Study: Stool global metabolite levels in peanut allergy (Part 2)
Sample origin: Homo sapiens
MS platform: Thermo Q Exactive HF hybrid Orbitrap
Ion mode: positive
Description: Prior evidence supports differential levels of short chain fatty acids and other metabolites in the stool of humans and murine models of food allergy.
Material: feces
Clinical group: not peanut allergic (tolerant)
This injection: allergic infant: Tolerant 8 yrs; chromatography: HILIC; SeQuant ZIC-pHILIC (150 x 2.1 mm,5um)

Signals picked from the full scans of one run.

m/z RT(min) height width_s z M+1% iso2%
272.202 2.95 2.7e5 13 - - -
301.293 2.95 2.6e5 18 - - -
105.070 2.95 2.1e5 16 - - -
309.206 2.95 1.9e5 16 - - -
290.270 2.95 1.9e5 11 - - -
249.185 2.95 1.8e5 22 - - -
539.229 2.95 1.7e5 15 - - -
337.236 2.95 1.7e5 23 - - -
295.192 2.95 1.5e5 13 - - -
372.310 2.95 1.4e5 11 - - -
275.201 2.95 1.2e5 13 - - -
255.232 2.95 1.2e5 13 - - -
549.347 2.95 1.2e5 17 - - -
301.216 2.95 1.1e5 16 - - -
149.133 2.95 1.0e5 27 - - -
452.337 2.95 9.9e4 13 - - -
277.217 2.97 4.2e5 20 1 19 -
547.326 2.97 2.2e5 18 - - -
431.318 2.97 2.0e5 25 1 37 -
331.266 2.97 1.9e5 20 - - -
315.272 2.97 1.7e5 20 - - -
290.269 2.97 1.6e5 13 - - -
327.009 2.97 1.5e5 11 - - -
269.212 2.97 1.5e5 16 - - -
498.377 2.97 1.5e5 21 - - -
327.216 2.97 1.4e5 18 - - -
195.065 2.97 1.3e5 7 - - -
241.180 2.97 1.2e5 25 - - -
549.341 2.97 1.2e5 18 - - -
286.238 2.97 1.1e5 15 - - -
272.258 2.97 1.1e5 9 - - -
307.217 2.97 1.0e5 15 - - -
243.183 3.00 5.2e5 16 2 24 -
190.050 3.00 3.1e5 13 - - -
431.314 3.00 2.8e5 14 1 26 -
116.053 3.00 2.7e5 16 - - -
272.200 3.00 2.5e5 18 - - -
433.334 3.00 2.5e5 15 1 32 -
109.102 3.00 2.2e5 27 - - -
344.244 3.00 2.0e5 27 - - -
435.321 3.00 2.0e5 16 - - -
319.227 3.00 1.6e5 14 - - -
295.190 3.00 1.5e5 22 - - -
95.086 3.00 1.5e5 16 - - -
406.315 3.00 1.5e5 15 - - -
251.201 3.00 1.1e5 21 - - -
475.345 3.00 1.1e5 13 - - -
121.065 3.00 1.1e5 15 - - -
501.321 3.00 1.0e5 16 - - -
521.350 3.00 1.0e5 14 - - -
474.250 3.04 6.8e5 14 1 24 -
288.106 3.04 6.5e5 14 - - -
421.305 3.04 5.9e5 20 1 30 -
331.217 3.04 4.8e5 16 1 22 -
333.145 3.04 3.5e5 16 - - -
433.330 3.04 3.2e5 20 1 25 -
423.321 3.04 2.6e5 13 - - -
490.242 3.04 2.5e5 13 - - -
223.170 3.04 2.4e5 23 - - -
404.299 3.04 2.3e5 18 - - -
267.124 3.04 2.0e5 18 - - -
540.392 3.04 1.7e5 20 - - -
346.260 3.04 1.5e5 11 - - -
329.214 3.04 1.4e5 9 - - -
149.096 3.04 1.2e5 27 - - -
233.128 3.04 1.2e5 11 - - -
173.118 3.04 1.1e5 22 - - -
494.349 3.04 1.1e5 16 - - -
267.196 3.04 1.0e5 12 - - -
329.004 3.04 1.0e5 25 - - -
403.297 3.04 1.0e5 13 - - -
327.008 3.04 1.0e5 25 - - -
325.274 3.04 9.9e4 16 - - -
232.170 3.07 6.0e5 12 - - -
316.213 3.07 5.2e5 12 - - -
421.308 3.07 4.6e5 20 1 39 -
256.169 3.07 3.1e5 12 - - -
827.003 3.07 2.9e5 20 - - -
443.245 3.07 2.4e5 25 1 47 -
490.246 3.07 2.2e5 17 - - -
586.695 3.07 2.2e5 18 - - -
447.313 3.07 2.1e5 20 - - -
458.224 3.07 1.9e5 18 - - -
339.252 3.07 1.9e5 14 - - -
239.164 3.07 1.8e5 21 - - -
870.526 3.07 1.8e5 25 2 74 -
536.281 3.07 1.8e5 18 1 43 -
309.144 3.07 1.7e5 12 - - -
475.251 3.07 1.5e5 16 - - -
468.331 3.07 1.3e5 9 - - -
479.336 3.07 1.3e5 14 - - -
487.345 3.07 1.2e5 14 - - -
524.397 3.07 1.2e5 16 - - -
454.282 3.07 1.2e5 35 - - -
335.220 3.07 1.1e5 15 - - -
303.196 3.07 1.1e5 9 - - -
169.123 3.07 1.1e5 18 - - -
477.321 3.07 1.0e5 19 - - -
251.164 3.07 1.0e5 12 - - -
522.383 3.07 9.9e4 14 - - -
804.488 3.09 6.2e5 21 2 87 -
347.234 3.09 4.0e5 14 1 34 -
288.160 3.09 3.8e5 14 - - -
542.675 3.09 3.7e5 20 3 77 -
206.067 3.09 2.5e5 9 - - -
423.324 3.09 2.5e5 7 - - -
286.144 3.09 2.4e5 21 - - -
492.263 3.09 2.4e5 14 - - -
492.257 3.09 2.2e5 16 - - -
601.036 3.09 1.8e5 16 3 79 -
505.351 3.09 1.8e5 31 - - -
476.234 3.09 1.8e5 12 - - -
256.171 3.09 1.7e5 14 - - -
523.363 3.09 1.6e5 38 - - -
507.366 3.09 1.5e5 18 - - -
496.366 3.09 1.5e5 32 - - -
194.141 3.09 1.4e5 7 - - -
481.355 3.09 1.3e5 20 - - -
241.180 3.09 1.3e5 16 - - -
351.156 3.09 1.2e5 7 - - -
471.348 3.09 1.2e5 19 - - -
616.049 3.09 1.2e5 14 - - -
531.322 3.09 1.2e5 16 - - -
525.307 3.09 1.1e5 12 - - -
341.270 3.09 1.0e5 14 - - -
485.328 3.09 1.0e5 27 - - -
199.181 3.12 6.4e5 12 - - -
782.976 3.12 5.8e5 23 1 29 -
593.331 3.12 3.8e5 14 - - -
528.328 3.12 3.7e5 18 - - -
423.276 3.12 2.9e5 18 - - -
203.121 3.12 2.3e5 10 - - -
717.945 3.12 2.1e5 18 - - -
630.393 3.12 1.9e5 9 - - -
507.370 3.12 1.9e5 25 - - -
143.107 3.12 1.8e5 25 - - -
257.174 3.12 1.4e5 21 - - -
601.043 3.12 1.4e5 12 3 105 -
444.331 3.12 1.3e5 23 - - -
425.235 3.12 1.3e5 10 - - -
303.179 3.12 1.2e5 14 - - -
437.302 3.12 1.1e5 16 - - -
420.227 3.15 6.9e5 16 1 36 -
335.160 3.15 4.7e5 20 - - -
187.127 3.15 4.7e5 14 - - -
229.137 3.15 4.0e5 12 - - -
826.501 3.15 3.9e5 21 - - -
368.189 3.15 3.7e5 20 - - -
824.486 3.15 3.6e5 23 - - -
571.691 3.15 3.4e5 21 3 89 -
848.515 3.15 3.1e5 20 2 67 -
739.958 3.15 3.1e5 14 2 120 -
487.300 3.15 2.5e5 12 2 55 -
243.128 3.15 2.3e5 12 - - -
447.309 3.15 2.2e5 18 - - -
416.251 3.15 1.8e5 12 - - -
340.177 3.15 1.7e5 9 - - -
338.160 3.15 1.7e5 16 - - -
250.144 3.15 1.6e5 12 - - -
503.337 3.15 1.5e5 21 - - -
912.538 3.15 1.4e5 18 - - -
470.348 3.15 1.3e5 19 - - -
674.416 3.15 1.2e5 14 - - -
202.123 3.15 1.1e5 14 - - -
686.409 3.15 1.1e5 11 - - -
892.539 3.15 1.0e5 12 2 125 -
291.170 3.15 9.9e4 9 - - -
379.249 3.18 6.2e5 18 2 35 -
465.285 3.18 5.5e5 12 2 32 -
557.016 3.18 5.1e5 12 3 78 -
335.161 3.18 5.0e5 12 - - -
468.958 3.18 4.3e5 14 3 55 -
571.684 3.18 3.8e5 31 - - -
443.242 3.18 3.7e5 21 - - -
422.244 3.18 3.0e5 10 - - -
368.191 3.18 2.3e5 19 - - -
372.222 3.18 2.3e5 12 - - -
466.352 3.18 2.1e5 16 - - -
454.293 3.18 2.0e5 14 - - -
739.949 3.18 1.8e5 18 - - -
258.149 3.18 1.5e5 12 - - -
489.356 3.18 1.4e5 25 - - -
243.207 3.18 1.4e5 7 - - -
353.231 3.18 1.3e5 23 - - -
615.716 3.18 1.2e5 14 - - -
717.440 3.21 6.5e5 19 - - -
498.642 3.21 4.7e5 27 3 59 -
401.262 3.21 4.0e5 16 2 41 -
477.247 3.21 3.8e5 20 1 41 -
440.279 3.21 3.1e5 16 1 38 -
586.364 3.21 3.1e5 21 - - -
333.264 3.21 2.5e5 14 - - -
572.355 3.21 2.1e5 14 - - -
423.274 3.21 2.0e5 14 2 64 -
295.145 3.21 1.6e5 9 - - -
372.225 3.21 1.3e5 9 - - -
541.834 3.21 1.3e5 9 - - -
527.664 3.24 5.5e5 13 3 121 -
589.300 3.24 4.5e5 16 1 31 -
477.250 3.24 4.4e5 14 1 36 -
